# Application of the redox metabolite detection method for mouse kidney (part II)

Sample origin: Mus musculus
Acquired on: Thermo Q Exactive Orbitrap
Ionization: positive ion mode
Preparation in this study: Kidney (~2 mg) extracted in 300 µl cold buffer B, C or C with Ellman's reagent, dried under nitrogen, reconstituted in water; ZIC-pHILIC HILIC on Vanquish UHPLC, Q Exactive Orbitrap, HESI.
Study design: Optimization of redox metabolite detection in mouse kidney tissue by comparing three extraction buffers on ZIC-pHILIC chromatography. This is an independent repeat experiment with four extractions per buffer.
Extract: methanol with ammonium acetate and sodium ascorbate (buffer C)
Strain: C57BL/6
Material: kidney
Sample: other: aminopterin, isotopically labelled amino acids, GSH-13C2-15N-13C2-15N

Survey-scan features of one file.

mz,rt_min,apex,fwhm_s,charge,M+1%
335.054,9.45,1.0e6,16,-,-
353.065,9.45,8.2e5,15,-,-
191.066,9.45,7.8e5,19,-,-
230.113,9.45,6.6e5,15,-,-
237.108,9.45,4.7e5,12,-,-
130.159,9.45,4.0e5,118,-,-
221.113,9.45,3.2e5,12,-,-
337.143,9.45,2.9e5,10,-,-
298.956,9.45,2.3e5,21,-,-
473.120,9.45,2.1e5,10,-,-
214.032,9.45,1.7e5,6,-,-
268.085,9.45,1.7e5,10,-,-
370.091,9.45,1.6e5,16,-,-
163.075,9.45,1.5e5,22,-,-
278.124,9.45,1.5e5,16,-,-
76.021,9.45,1.4e5,16,-,-
371.075,9.45,1.3e5,18,-,-
128.107,9.45,1.0e5,13,-,-
389.203,9.45,8.8e4,7,-,-
436.342,9.45,7.0e4,13,-,-
348.090,9.48,2.6e5,12,-,-
255.095,9.48,2.6e5,12,-,-
356.156,9.48,2.4e5,13,-,-
393.057,9.48,2.3e5,15,-,-
290.087,9.48,2.2e5,12,-,-
232.043,9.48,2.1e5,13,-,-
272.171,9.48,2.0e5,15,-,-
146.045,9.48,1.9e5,28,-,-
196.073,9.48,1.7e5,12,-,-
398.123,9.48,1.5e5,7,-,-
163.071,9.48,1.5e5,19,-,-
382.076,9.48,1.3e5,12,-,-
246.181,9.48,1.2e5,9,-,-
433.106,9.48,1.2e5,9,-,-
391.020,9.48,9.3e4,7,-,-
242.079,9.48,8.7e4,9,-,-
326.108,9.50,7.4e5,16,1,15
375.047,9.50,3.0e5,16,-,-
130.086,9.50,2.1e5,21,-,-
477.070,9.50,1.9e5,10,-,-
231.134,9.50,1.8e5,10,-,-
365.105,9.50,1.7e5,16,-,-
329.193,9.50,1.7e5,10,-,-
235.169,9.50,1.7e5,25,-,-
285.155,9.50,1.6e5,15,-,-
306.129,9.50,1.5e5,18,-,-
284.196,9.50,1.5e5,15,-,-
284.099,9.50,1.2e5,9,-,-
382.124,9.50,1.1e5,6,-,-
262.140,9.50,1.1e5,9,-,-
311.164,9.50,1.1e5,10,-,-
202.071,9.53,1.2e5,12,-,-
175.108,9.53,1.0e5,12,-,-
615.175,9.55,6.3e5,9,1,27
372.151,9.55,4.4e5,13,-,-
179.048,9.55,4.4e5,13,-,-
352.055,9.55,4.1e5,9,-,-
311.095,9.55,3.6e5,16,-,-
204.134,9.55,3.5e5,12,-,-
637.157,9.55,3.0e5,10,-,-
233.059,9.55,2.2e5,15,-,-
76.022,9.55,2.0e5,7,-,-
285.105,9.55,1.9e5,10,-,-
339.103,9.55,1.7e5,16,-,-
317.170,9.55,1.7e5,9,-,-
147.113,9.55,1.7e5,9,-,-
339.264,9.55,1.6e5,15,-,-
290.134,9.55,1.5e5,15,-,-
537.166,9.55,1.5e5,22,-,-
519.179,9.55,1.4e5,9,-,-
223.094,9.55,1.0e5,10,-,-
238.092,9.55,9.8e4,7,-,-
337.160,9.55,8.4e4,9,-,-
146.165,9.58,9.4e5,28,-,-
345.127,9.58,8.7e5,13,1,12
197.041,9.58,8.4e5,12,-,-
326.171,9.58,7.4e5,12,-,-
228.098,9.58,4.5e5,12,-,-
198.089,9.58,3.8e5,12,-,-
168.044,9.58,3.8e5,16,-,-
226.084,9.58,3.6e5,22,-,-
249.054,9.58,3.0e5,13,-,-
297.144,9.58,2.3e5,13,-,-
247.165,9.58,2.3e5,13,-,-
273.155,9.58,2.0e5,15,-,-
760.584,9.58,1.9e5,59,-,-
190.082,9.58,1.6e5,15,-,-
213.048,9.58,1.6e5,12,-,-
240.604,9.58,1.6e5,9,-,-
289.175,9.58,1.5e5,10,-,-
286.176,9.58,1.5e5,12,-,-
473.161,9.58,1.4e5,7,-,-
276.119,9.58,1.4e5,18,-,-
493.090,9.58,1.4e5,6,-,-
303.155,9.58,1.3e5,12,-,-
305.134,9.58,1.3e5,15,-,-
274.103,9.58,1.2e5,12,-,-
86.060,9.60,9.0e5,15,-,-
87.044,9.60,8.5e5,10,-,-
288.119,9.60,5.9e5,22,-,-
